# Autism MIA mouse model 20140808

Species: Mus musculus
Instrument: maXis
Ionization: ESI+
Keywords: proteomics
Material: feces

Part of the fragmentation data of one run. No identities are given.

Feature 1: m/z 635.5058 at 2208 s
159.1306 = 570; 197.0209 = 590; 288.2077 = 630; 355.2635 = 810; 496.4358 = 650; 632.4260 = 630; 633.4254 = 740; 633.4905 = 720; 633.5817 = 580; 635.4976 = 1000

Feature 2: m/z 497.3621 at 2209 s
95.0811 = 508; 100.0882 = 424; 158.9626 = 415; 184.0697 = 458; 192.1090 = 432; 439.2287 = 441; 494.3619 = 1000; 495.3505 = 508; 495.8307 = 517; 497.3658 = 763

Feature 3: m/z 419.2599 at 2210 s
65.9488 = 380; 98.9872 = 374; 108.0196 = 298; 135.1207 = 363; 147.1182 = 298; 171.1121 = 298; 179.1558 = 322; 245.9758 = 409; 357.2780 = 585; 419.2544 = 1000

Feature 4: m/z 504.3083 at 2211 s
164.0147 = 405; 213.2363 = 302; 280.2694 = 273; 289.1874 = 249; 358.7514 = 288; 374.3013 = 293; 461.2605 = 522; 502.2901 = 342; 502.3486 = 327; 504.3099 = 1000

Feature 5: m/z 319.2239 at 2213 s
139.9880 = 521; 147.1107 = 385; 149.1047 = 521; 171.9713 = 521; 214.1807 = 458; 241.8421 = 490; 301.9613 = 448; 317.1605 = 396; 317.2033 = 427; 319.2267 = 1000

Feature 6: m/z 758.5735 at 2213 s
104.1082 = 172; 122.8553 = 186; 184.0731 = 1000; 185.0782 = 247; 190.0528 = 182; 239.2393 = 206; 422.3902 = 182; 755.3298 = 179; 755.4446 = 213; 758.5796 = 797

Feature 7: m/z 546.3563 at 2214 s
146.9838 = 174; 149.1366 = 174; 151.0415 = 141; 349.2419 = 149; 350.7336 = 144; 419.2489 = 185; 481.3553 = 160; 543.3843 = 180; 544.3899 = 221; 546.3507 = 1000

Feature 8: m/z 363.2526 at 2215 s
136.0754 = 688; 158.9664 = 766; 183.1112 = 859; 271.1301 = 984; 297.1611 = 766; 298.1285 = 906; 320.2358 = 1000; 335.2386 = 703; 347.2752 = 781; 361.2984 = 688

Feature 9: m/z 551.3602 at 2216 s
142.0546 = 765; 271.2330 = 624; 297.1717 = 729; 317.2188 = 647; 320.3893 = 682; 418.1441 = 670; 487.3232 = 694; 548.3589 = 906; 549.3413 = 1000; 551.3550 = 729

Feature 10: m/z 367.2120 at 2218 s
113.0597 = 179; 197.1217 = 172; 199.1032 = 162; 326.2275 = 209; 329.9986 = 172; 349.1986 = 196; 351.2330 = 169; 365.1342 = 260; 365.2689 = 226; 367.2108 = 1000

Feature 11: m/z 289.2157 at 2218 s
142.0474 = 253; 187.1397 = 201; 207.8730 = 247; 217.8842 = 263; 219.0069 = 227; 221.8883 = 206; 241.9170 = 325; 276.1738 = 314; 287.1962 = 201; 289.2144 = 1000

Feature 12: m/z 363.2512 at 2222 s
113.0575 = 370; 123.0476 = 609; 137.0610 = 362; 163.0782 = 572; 214.1228 = 362; 221.8139 = 326; 308.1155 = 370; 345.2917 = 471; 346.2863 = 572; 363.2458 = 1000

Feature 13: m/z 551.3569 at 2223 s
142.0261 = 254; 199.1537 = 272; 258.8132 = 232; 331.2424 = 206; 445.9477 = 254; 495.4023 = 219; 503.3215 = 211; 519.3901 = 211; 549.3318 = 697; 551.3514 = 1000

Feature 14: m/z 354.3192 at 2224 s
167.0891 = 462; 173.0766 = 454; 184.0755 = 454; 251.2496 = 420; 264.2737 = 395; 284.8222 = 395; 296.1956 = 521; 320.2255 = 412; 331.3060 = 1000; 354.3200 = 639

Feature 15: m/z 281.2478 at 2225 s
121.0989 = 188; 139.0796 = 220; 149.0233 = 204; 219.1689 = 204; 225.1854 = 736; 244.2113 = 192; 279.1012 = 192; 279.1906 = 208; 279.2274 = 312; 281.2454 = 1000

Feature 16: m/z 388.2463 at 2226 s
140.0096 = 230; 149.0244 = 460; 168.0929 = 230; 225.0444 = 288; 230.1897 = 226; 279.1491 = 314; 319.0877 = 243; 322.7495 = 217; 349.2346 = 292; 388.2462 = 1000

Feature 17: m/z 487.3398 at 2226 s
218.1337 = 723; 238.1709 = 675; 288.1844 = 699; 296.1543 = 651; 348.2506 = 735; 456.3199 = 735; 484.3415 = 759; 485.1130 = 904; 485.3397 = 892; 485.3770 = 1000

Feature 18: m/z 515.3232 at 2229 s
133.0998 = 248; 141.1294 = 230; 187.1397 = 221; 448.2938 = 248; 451.1696 = 217; 497.3558 = 239; 499.3445 = 248; 512.5112 = 456; 513.3227 = 354; 515.3303 = 1000

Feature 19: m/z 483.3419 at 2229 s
137.1050 = 308; 164.8195 = 366; 188.9885 = 349; 341.3011 = 1000; 398.2513 = 320; 462.4785 = 465; 481.3067 = 808; 481.3330 = 436; 481.3638 = 483; 483.3449 = 930

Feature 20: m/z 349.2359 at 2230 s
107.0938 = 837; 184.0665 = 818; 229.1201 = 927; 249.1046 = 964; 264.2632 = 818; 275.1241 = 782; 319.2405 = 1000; 320.2290 = 837; 331.2026 = 763; 331.2641 = 837

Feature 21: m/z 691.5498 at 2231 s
121.1031 = 204; 146.9880 = 171; 351.2849 = 241; 406.0544 = 168; 549.4786 = 189; 551.5040 = 201; 688.3892 = 229; 689.4567 = 213; 689.5264 = 207; 691.5516 = 1000

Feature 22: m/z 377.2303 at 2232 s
150.8926 = 739; 217.1715 = 711; 229.2013 = 681; 290.9352 = 681; 294.1423 = 652; 318.1578 = 667; 319.2014 = 739; 358.0630 = 812; 364.3324 = 725; 375.2366 = 1000

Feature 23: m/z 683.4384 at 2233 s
215.1246 = 171; 331.2278 = 174; 633.2471 = 193; 680.4186 = 177; 680.5350 = 224; 681.3040 = 202; 681.4249 = 267; 681.4324 = 323; 681.4678 = 261; 683.4302 = 1000

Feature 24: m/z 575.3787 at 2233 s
163.9374 = 213; 173.1366 = 230; 186.1183 = 274; 202.1335 = 204; 301.1431 = 383; 384.2071 = 222; 390.2013 = 204; 410.3171 = 230; 573.4037 = 248; 575.3824 = 1000

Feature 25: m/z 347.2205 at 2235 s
133.0673 = 239; 145.0464 = 230; 148.1133 = 239; 151.1097 = 215; 246.1158 = 206; 277.2481 = 211; 331.2596 = 191; 334.1902 = 215; 345.1995 = 569; 347.2161 = 1000

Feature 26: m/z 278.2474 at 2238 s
99.0785 = 258; 121.0246 = 300; 148.9912 = 247; 149.0242 = 1000; 150.0264 = 237; 193.1582 = 226; 205.0789 = 253; 225.1906 = 368; 249.1080 = 290; 261.1379 = 253

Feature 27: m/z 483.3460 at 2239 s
119.0834 = 178; 273.1064 = 174; 276.2469 = 174; 341.2983 = 289; 364.2305 = 192; 380.1969 = 223; 391.2946 = 174; 443.8511 = 181; 481.3312 = 666; 483.3431 = 1000

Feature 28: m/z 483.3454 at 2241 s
117.0631 = 176; 231.1411 = 166; 239.1324 = 159; 310.3097 = 179; 341.3033 = 233; 379.1937 = 432; 471.2818 = 189; 481.2716 = 269; 481.3501 = 438; 483.3427 = 1000

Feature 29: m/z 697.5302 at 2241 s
179.0762 = 374; 240.9284 = 397; 259.8506 = 420; 366.2364 = 374; 470.7941 = 404; 472.7765 = 389; 693.4797 = 420; 693.5344 = 702; 694.4512 = 389; 695.5182 = 1000

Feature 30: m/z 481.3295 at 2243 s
130.0844 = 482; 190.0889 = 446; 315.2314 = 554; 341.3042 = 464; 350.1754 = 446; 379.2011 = 598; 380.1953 = 706; 448.2599 = 527; 479.1882 = 679; 479.3450 = 1000

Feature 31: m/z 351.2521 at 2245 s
97.0425 = 451; 123.1204 = 527; 184.0734 = 623; 228.1311 = 473; 265.2669 = 473; 302.3703 = 602; 313.2837 = 1000; 314.2193 = 473; 331.3001 = 623; 349.2246 = 699

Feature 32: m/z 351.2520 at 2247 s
123.0430 = 229; 184.0722 = 385; 258.8066 = 243; 293.1098 = 202; 298.3243 = 216; 331.3023 = 252; 334.1509 = 206; 349.1786 = 298; 349.2328 = 872; 351.2479 = 1000

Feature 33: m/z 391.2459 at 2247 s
149.0267 = 1000; 263.2012 = 275; 281.2460 = 264; 291.2201 = 275; 321.1760 = 315; 322.2103 = 292; 375.3643 = 287; 378.1393 = 287; 389.1970 = 287; 391.2455 = 809

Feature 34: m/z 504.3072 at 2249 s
140.0214 = 387; 177.0623 = 438; 200.0985 = 416; 219.1628 = 409; 461.2689 = 504; 462.2603 = 562; 462.3074 = 372; 490.3784 = 380; 502.3481 = 876; 504.3110 = 1000

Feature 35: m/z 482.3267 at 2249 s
188.1036 = 322; 203.0276 = 316; 228.2046 = 443; 341.3056 = 1000; 342.3067 = 494; 421.2708 = 546; 422.2665 = 356; 465.3151 = 414; 480.3152 = 466; 482.3279 = 851

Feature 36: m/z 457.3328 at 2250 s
143.0847 = 567; 161.1385 = 598; 186.1289 = 588; 191.1868 = 567; 196.7837 = 691; 203.1792 = 742; 253.2007 = 608; 397.3792 = 670; 413.2669 = 629; 455.3026 = 1000

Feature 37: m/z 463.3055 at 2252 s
128.0736 = 202; 181.0531 = 190; 237.1008 = 198; 298.1557 = 237; 410.3286 = 229; 421.2661 = 340; 434.1635 = 206; 461.2623 = 194; 461.2977 = 277; 463.3045 = 1000

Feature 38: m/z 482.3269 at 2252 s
227.2037 = 118; 310.3110 = 220; 341.3042 = 1000; 342.3119 = 294; 343.3035 = 132; 464.3125 = 193; 465.3068 = 160; 479.3044 = 109; 480.3218 = 82; 482.3208 = 412

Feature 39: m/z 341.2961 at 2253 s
174.1245 = 727; 175.1492 = 855; 177.0941 = 1000; 179.0470 = 764; 185.1782 = 782; 213.1698 = 764; 227.1289 = 964; 323.2570 = 710; 325.2729 = 782; 327.1224 = 710

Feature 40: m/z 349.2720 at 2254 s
45.9213 = 237; 184.0674 = 195; 257.1749 = 199; 264.2639 = 335; 265.0111 = 233; 275.1968 = 191; 347.1795 = 275; 347.2186 = 1000; 347.2601 = 263; 349.2733 = 652

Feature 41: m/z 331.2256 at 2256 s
149.1318 = 926; 153.0005 = 926; 161.0934 = 889; 219.0245 = 722; 240.2672 = 907; 261.1118 = 1000; 262.7466 = 834; 280.9294 = 834; 302.2560 = 889; 329.2050 = 741

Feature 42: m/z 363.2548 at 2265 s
111.0518 = 338; 133.0953 = 317; 158.9629 = 345; 171.0656 = 476; 262.2217 = 331; 262.8564 = 365; 294.1766 = 352; 354.3181 = 345; 361.2363 = 545; 363.2509 = 1000

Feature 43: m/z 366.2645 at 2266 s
155.0736 = 307; 169.1802 = 322; 241.2034 = 371; 284.2991 = 314; 286.2672 = 357; 305.2087 = 364; 324.3343 = 329; 326.3033 = 400; 364.2710 = 486; 366.2692 = 1000

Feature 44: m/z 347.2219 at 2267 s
147.1185 = 452; 163.1213 = 413; 179.1376 = 333; 225.1138 = 333; 227.2031 = 1000; 313.2050 = 341; 317.2047 = 349; 317.7291 = 373; 326.2615 = 325; 345.2437 = 373

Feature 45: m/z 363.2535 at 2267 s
112.0473 = 533; 129.0682 = 559; 135.9643 = 676; 207.0998 = 637; 253.0905 = 624; 263.2693 = 546; 320.2221 = 533; 361.1945 = 559; 361.2256 = 1000; 361.3708 = 520

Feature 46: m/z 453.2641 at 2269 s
135.1402 = 331; 165.0878 = 356; 218.1486 = 331; 219.1601 = 387; 409.2910 = 319; 411.3372 = 325; 413.2671 = 431; 451.2313 = 469; 451.3143 = 562; 453.2607 = 1000

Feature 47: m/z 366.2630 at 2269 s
95.0917 = 317; 111.0386 = 256; 122.1054 = 246; 137.0562 = 236; 257.7907 = 221; 298.1358 = 251; 298.2560 = 266; 320.1723 = 221; 364.2801 = 447; 366.2617 = 1000

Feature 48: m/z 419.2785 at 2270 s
157.1033 = 162; 162.1325 = 189; 293.1358 = 231; 353.0769 = 150; 394.3489 = 144; 398.3590 = 144; 399.1492 = 189; 399.2922 = 177; 401.2574 = 156; 419.2766 = 1000

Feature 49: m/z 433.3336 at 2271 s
161.1357 = 645; 273.2253 = 596; 358.2593 = 392; 399.3330 = 349; 413.3867 = 422; 415.3177 = 650; 430.3119 = 452; 431.2350 = 422; 431.2802 = 500; 433.3323 = 1000

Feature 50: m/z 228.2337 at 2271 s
135.9876 = 294; 137.9400 = 273; 149.8638 = 252; 153.0450 = 252; 158.9631 = 273; 162.9691 = 308; 183.0928 = 364; 210.1039 = 399; 211.1270 = 413; 228.2329 = 1000

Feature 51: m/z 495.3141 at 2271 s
151.0859 = 667; 226.9518 = 613; 232.1340 = 747; 270.3138 = 906; 285.2556 = 627; 428.4825 = 773; 453.3861 = 640; 455.7517 = 800; 476.3769 = 693; 493.3195 = 1000

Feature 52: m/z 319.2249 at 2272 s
178.9754 = 215; 203.0594 = 62; 243.2057 = 167; 260.0274 = 134; 299.1876 = 254; 314.0187 = 220; 317.1235 = 191; 317.2085 = 167; 317.3183 = 100; 319.2267 = 1000

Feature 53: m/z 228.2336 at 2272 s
140.9832 = 216; 151.9670 = 221; 157.0784 = 221; 158.0943 = 237; 158.9631 = 232; 184.0033 = 221; 195.0726 = 226; 210.0867 = 211; 226.1343 = 226; 228.2342 = 1000

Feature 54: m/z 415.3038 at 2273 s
123.0476 = 160; 143.0375 = 190; 151.0775 = 227; 173.1394 = 163; 185.0701 = 184; 271.1479 = 154; 272.1598 = 178; 397.3819 = 278; 413.2629 = 311; 415.3035 = 1000

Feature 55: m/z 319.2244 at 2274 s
95.1014 = 408; 185.1188 = 441; 189.1062 = 408; 249.1236 = 430; 280.2069 = 505; 281.1463 = 484; 285.1245 = 387; 317.2109 = 1000; 317.2650 = 398; 317.3145 = 441

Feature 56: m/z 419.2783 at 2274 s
111.0516 = 171; 205.1354 = 164; 255.1219 = 157; 293.1324 = 164; 304.3030 = 184; 370.1316 = 171; 417.2535 = 252; 417.3082 = 446; 417.3754 = 184; 419.2783 = 1000

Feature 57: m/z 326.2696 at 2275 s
161.1336 = 625; 184.1998 = 875; 205.1867 = 500; 265.2114 = 500; 296.0241 = 688; 311.2159 = 641; 311.2580 = 609; 324.1075 = 562; 324.2478 = 1000; 326.2647 = 625

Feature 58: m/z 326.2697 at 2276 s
109.0967 = 673; 134.9340 = 673; 165.0642 = 818; 182.1864 = 1000; 282.2752 = 727; 310.3259 = 854; 310.3775 = 909; 324.1863 = 691; 324.2186 = 746; 326.2650 = 709

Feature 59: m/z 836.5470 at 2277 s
137.1337 = 332; 649.4853 = 326; 651.5273 = 1000; 652.5378 = 320; 653.5206 = 337; 778.6008 = 332; 832.6520 = 869; 833.5282 = 360; 834.5363 = 343; 836.5374 = 583

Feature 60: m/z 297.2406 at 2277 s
155.0978 = 323; 189.1575 = 360; 194.1176 = 298; 233.2309 = 280; 234.0912 = 242; 254.2487 = 280; 283.1593 = 267; 295.1788 = 360; 295.2000 = 366; 297.2385 = 1000

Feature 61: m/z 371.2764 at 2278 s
147.1182 = 181; 175.0122 = 228; 189.1742 = 177; 311.2123 = 192; 323.2511 = 435; 356.2815 = 188; 368.4206 = 275; 369.2415 = 250; 369.4266 = 185; 371.2782 = 1000

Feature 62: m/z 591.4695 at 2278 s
175.1069 = 219; 229.0566 = 240; 282.2800 = 207; 409.8214 = 207; 574.4190 = 415; 574.4362 = 272; 575.4283 = 366; 576.4366 = 1000; 577.4431 = 431; 591.4632 = 431

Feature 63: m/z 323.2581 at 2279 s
149.1319 = 124; 151.0955 = 107; 151.1175 = 105; 186.2296 = 103; 207.0540 = 100; 227.0841 = 160; 248.9697 = 110; 316.2032 = 119; 321.2483 = 260; 323.2592 = 1000

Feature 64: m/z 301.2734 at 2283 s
123.1203 = 1000; 169.0869 = 559; 174.1349 = 647; 199.0470 = 721; 202.1194 = 618; 202.9514 = 691; 228.9154 = 529; 245.0757 = 603; 298.3450 = 588; 299.1148 = 691

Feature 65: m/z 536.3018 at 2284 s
212.1781 = 459; 219.1776 = 477; 232.1276 = 459; 321.2866 = 477; 356.4170 = 468; 389.2592 = 468; 533.2928 = 468; 533.3246 = 1000; 534.3879 = 615; 536.2970 = 936

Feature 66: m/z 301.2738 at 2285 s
56.0088 = 429; 151.0294 = 740; 173.1314 = 714; 213.1727 = 532; 235.2401 = 532; 253.2453 = 896; 267.1841 = 662; 278.8934 = 610; 299.1285 = 454; 299.2638 = 1000

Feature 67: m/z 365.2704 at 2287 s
109.1034 = 315; 123.0448 = 1000; 193.0809 = 315; 323.1991 = 298; 331.9271 = 322; 333.2454 = 750; 334.2450 = 542; 335.2429 = 315; 347.2722 = 303; 363.2445 = 470

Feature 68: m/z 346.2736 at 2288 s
104.8669 = 29; 124.8298 = 25; 152.9886 = 27; 178.0511 = 25; 184.9244 = 28; 187.9271 = 30; 233.0804 = 27; 289.2866 = 27; 289.7028 = 28; 346.2715 = 1000

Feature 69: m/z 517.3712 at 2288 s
192.9485 = 369; 236.1352 = 315; 397.3005 = 303; 452.2357 = 310; 479.3482 = 470; 500.3116 = 292; 506.2566 = 298; 514.3395 = 345; 515.3537 = 435; 517.3667 = 1000

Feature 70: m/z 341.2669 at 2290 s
165.0877 = 133; 171.1071 = 151; 225.1912 = 124; 229.1411 = 118; 271.8030 = 115; 279.1957 = 118; 286.9065 = 133; 326.2275 = 124; 327.2016 = 109; 341.2673 = 1000

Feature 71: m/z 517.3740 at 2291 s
166.9168 = 127; 170.0864 = 127; 215.1426 = 153; 228.1428 = 116; 486.2961 = 118; 515.2884 = 167; 515.3477 = 189; 515.4332 = 127; 515.4728 = 149; 517.3725 = 1000

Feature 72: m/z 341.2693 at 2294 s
131.0866 = 234; 151.1125 = 200; 168.0803 = 229; 191.8643 = 229; 251.2625 = 249; 256.2712 = 205; 309.2343 = 195; 339.0765 = 219; 339.2465 = 429; 341.2643 = 1000

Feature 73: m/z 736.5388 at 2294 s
146.1098 = 358; 256.1239 = 396; 301.1942 = 333; 346.2784 = 396; 429.2878 = 478; 480.9665 = 340; 718.4212 = 327; 733.4157 = 327; 734.8451 = 358; 736.5344 = 1000

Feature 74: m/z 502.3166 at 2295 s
151.1028 = 460; 167.0659 = 434; 226.9612 = 549; 311.2899 = 513; 394.2813 = 434; 441.2822 = 443; 484.3121 = 770; 486.3379 = 549; 500.3039 = 584; 502.3147 = 1000

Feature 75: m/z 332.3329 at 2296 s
110.1047 = 400; 151.1421 = 400; 210.1213 = 486; 230.9162 = 590; 240.2996 = 409; 242.8803 = 409; 252.2690 = 400; 270.8078 = 448; 313.2757 = 381; 332.3292 = 1000

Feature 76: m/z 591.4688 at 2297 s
203.1416 = 427; 556.3423 = 378; 574.4356 = 348; 575.4359 = 390; 576.4394 = 482; 577.4911 = 537; 588.5542 = 390; 589.3782 = 1000; 589.4161 = 458; 591.4602 = 598

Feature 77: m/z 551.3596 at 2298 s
104.1018 = 98; 173.1713 = 67; 184.0740 = 384; 281.1671 = 68; 298.3392 = 72; 491.2593 = 73; 548.3940 = 91; 548.8411 = 68; 549.3345 = 111; 551.3597 = 1000

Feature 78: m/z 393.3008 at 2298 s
45.9862 = 338; 149.0240 = 490; 217.2016 = 550; 267.1558 = 338; 355.2742 = 424; 384.7387 = 417; 391.1833 = 397; 391.2438 = 682; 391.3022 = 682; 393.2997 = 1000

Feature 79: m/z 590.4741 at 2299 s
119.0855 = 430; 188.1204 = 653; 202.1226 = 1000; 446.4184 = 421; 453.3732 = 446; 488.4258 = 471; 574.4153 = 851; 574.4268 = 777; 576.4562 = 743; 587.3874 = 554

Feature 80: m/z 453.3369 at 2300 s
117.0696 = 598; 133.0976 = 576; 162.1350 = 576; 165.0878 = 576; 187.0383 = 848; 189.1657 = 837; 437.3607 = 641; 451.2958 = 674; 451.3573 = 826; 453.3363 = 1000

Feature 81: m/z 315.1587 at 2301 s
221.1338 = 127; 245.0812 = 540; 246.0667 = 175; 281.2462 = 182; 295.2040 = 175; 299.1597 = 175; 313.1275 = 159; 313.2065 = 278; 313.2320 = 143; 315.1600 = 1000

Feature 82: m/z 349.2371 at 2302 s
147.0968 = 115; 151.0687 = 110; 184.0760 = 244; 304.1571 = 113; 304.2506 = 99; 311.2761 = 101; 340.8656 = 99; 347.2182 = 500; 347.2697 = 141; 349.2347 = 1000

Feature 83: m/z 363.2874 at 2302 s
158.9703 = 369; 186.1104 = 369; 226.9500 = 1000; 293.1307 = 459; 297.1171 = 377; 319.1584 = 525; 324.2986 = 418; 333.2434 = 459; 361.2422 = 951; 361.2702 = 918

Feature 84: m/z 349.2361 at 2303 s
74.0934 = 139; 174.1191 = 157; 184.0696 = 334; 214.0968 = 202; 215.1105 = 151; 245.1067 = 163; 317.6613 = 142; 347.2200 = 250; 347.2748 = 193; 349.2327 = 1000

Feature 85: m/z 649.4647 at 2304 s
165.1745 = 386; 322.2388 = 359; 345.2165 = 379; 563.4409 = 536; 646.3373 = 693; 646.3490 = 739; 646.4277 = 575; 647.4373 = 1000; 647.5252 = 751; 649.4566 = 693

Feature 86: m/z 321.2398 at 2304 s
135.0799 = 250; 147.1255 = 290; 152.0305 = 290; 193.1247 = 316; 312.0901 = 303; 318.3279 = 290; 319.1231 = 263; 319.1882 = 342; 319.2226 = 796; 321.2388 = 1000

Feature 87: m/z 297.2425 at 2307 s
135.0777 = 399; 158.9686 = 391; 182.0501 = 368; 212.1812 = 413; 264.2380 = 391; 269.1477 = 376; 274.0533 = 353; 291.0881 = 451; 295.2229 = 413; 295.2687 = 1000

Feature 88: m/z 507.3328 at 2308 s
72.9087 = 743; 95.0857 = 718; 245.1285 = 679; 259.1106 = 692; 328.1588 = 679; 367.3356 = 910; 389.3514 = 936; 439.2876 = 1000; 504.3246 = 859; 504.8188 = 795

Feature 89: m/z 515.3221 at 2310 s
203.1271 = 357; 218.1443 = 343; 336.1569 = 343; 343.2299 = 461; 347.9094 = 350; 356.1731 = 399; 500.2949 = 895; 501.3202 = 329; 513.3550 = 594; 515.3292 = 1000

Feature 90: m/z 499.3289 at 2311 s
158.9658 = 355; 167.0635 = 290; 224.2764 = 290; 226.9497 = 372; 267.2917 = 312; 431.3642 = 394; 496.8302 = 721; 497.3187 = 743; 497.3578 = 1000; 499.3260 = 486

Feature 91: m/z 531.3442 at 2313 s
176.0408 = 442; 186.1184 = 395; 188.1476 = 367; 336.7334 = 367; 365.1568 = 374; 499.8336 = 388; 529.3224 = 633; 529.3807 = 435; 531.3389 = 1000; 531.3456 = 585

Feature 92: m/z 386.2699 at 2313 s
118.0505 = 573; 213.1584 = 542; 264.1572 = 552; 280.2435 = 490; 297.2369 = 604; 339.2557 = 469; 369.3178 = 542; 384.2670 = 636; 384.3274 = 500; 386.2646 = 1000

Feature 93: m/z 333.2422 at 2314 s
94.9753 = 205; 123.1181 = 171; 171.0291 = 155; 171.0967 = 182; 236.7645 = 217; 240.2589 = 279; 240.9068 = 155; 285.1444 = 174; 331.2256 = 345; 333.2422 = 1000

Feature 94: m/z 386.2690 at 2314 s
141.1625 = 342; 145.0995 = 336; 161.1464 = 322; 187.1533 = 409; 189.1526 = 336; 213.1612 = 369; 231.1411 = 376; 297.2362 = 309; 384.2909 = 309; 386.2688 = 1000

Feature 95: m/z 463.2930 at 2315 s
123.1139 = 73; 151.9965 = 78; 189.0556 = 71; 220.1447 = 76; 267.1132 = 70; 293.2093 = 74; 337.1536 = 70; 461.2894 = 93; 461.3216 = 113; 463.2931 = 1000

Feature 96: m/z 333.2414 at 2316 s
149.0666 = 99; 203.0765 = 97; 205.8401 = 76; 209.1166 = 74; 219.0368 = 86; 240.2679 = 69; 257.2550 = 74; 276.1844 = 81; 331.2132 = 99; 333.2403 = 1000

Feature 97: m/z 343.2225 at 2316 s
177.1262 = 225; 180.0518 = 225; 196.1323 = 217; 214.1207 = 186; 216.1214 = 229; 264.2804 = 225; 280.1740 = 174; 341.1450 = 174; 341.2638 = 779; 343.2218 = 1000

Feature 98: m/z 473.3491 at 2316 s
130.9433 = 230; 275.1510 = 248; 291.8897 = 230; 302.2324 = 234; 431.4033 = 230; 437.1991 = 230; 456.2669 = 351; 471.3384 = 437; 471.3790 = 392; 473.3475 = 1000

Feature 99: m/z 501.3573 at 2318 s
155.0165 = 151; 165.0985 = 154; 276.1606 = 157; 308.2277 = 160; 341.3040 = 207; 357.1870 = 148; 431.3491 = 319; 498.3214 = 157; 499.3655 = 406; 501.3535 = 1000

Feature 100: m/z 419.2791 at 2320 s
64.0955 = 233; 163.1467 = 206; 189.1609 = 220; 193.1803 = 215; 217.1981 = 211; 283.2373 = 282; 321.2405 = 215; 373.1913 = 224; 417.2555 = 484; 419.2737 = 1000
